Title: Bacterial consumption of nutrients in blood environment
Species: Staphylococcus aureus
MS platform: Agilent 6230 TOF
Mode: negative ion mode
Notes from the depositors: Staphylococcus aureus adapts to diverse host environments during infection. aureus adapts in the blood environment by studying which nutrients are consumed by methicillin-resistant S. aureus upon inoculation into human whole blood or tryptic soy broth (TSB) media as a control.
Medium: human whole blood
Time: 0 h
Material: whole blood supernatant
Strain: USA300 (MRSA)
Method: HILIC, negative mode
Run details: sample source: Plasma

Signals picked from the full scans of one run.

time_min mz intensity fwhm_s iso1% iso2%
11.01 225.058 9.5e3 64 - -
11.01 454.049 9.5e3 7 - -
11.01 386.057 8.3e3 11 - -
11.01 132.947 8.2e3 9 - -
11.01 506.062 7.1e3 10 - -
11.02 310.115 2.6e4 8 - -
11.02 438.076 1.4e4 8 - -
11.02 283.010 1.1e4 11 - -
11.02 386.060 9.8e3 10 - -
11.02 379.117 8.7e3 5 - -
11.02 522.034 8.0e3 7 - -
11.02 180.845 7.9e3 38 - -
11.02 590.023 7.1e3 8 - -
11.02 327.101 6.5e3 7 - -
11.02 242.021 6.4e3 60 - -
11.02 292.070 6.2e3 8 - -
11.04 220.937 2.1e4 15 - -
11.04 211.085 8.0e3 5 - -
11.04 159.063 7.3e3 83 - -
11.04 155.051 6.3e3 23 - -
11.06 194.974 2.1e4 101 - -
11.06 262.910 7.6e3 19 - -
11.06 134.946 6.9e3 85 - -
11.07 262.089 3.7e4 14 - -
11.07 194.101 1.8e4 14 - -
11.07 250.129 1.1e4 31 - -
11.07 260.909 6.4e3 36 - -
11.09 279.076 1.7e4 25 - -
11.09 772.790 9.7e3 87 - -
11.11 400.908 3.3e4 102 - -
11.11 182.984 1.2e4 36 - -
11.11 160.954 7.3e3 57 - -
11.11 830.749 6.1e3 68 - -
11.12 620.843 2.0e4 82 - -
11.12 678.802 9.5e3 80 - -
11.14 154.973 2.2e4 39 - -
11.14 111.856 1.2e4 12 - -
11.14 180.842 8.7e3 17 - -
11.16 265.941 1.0e4 85 - -
11.16 648.297 7.2e3 6 - -
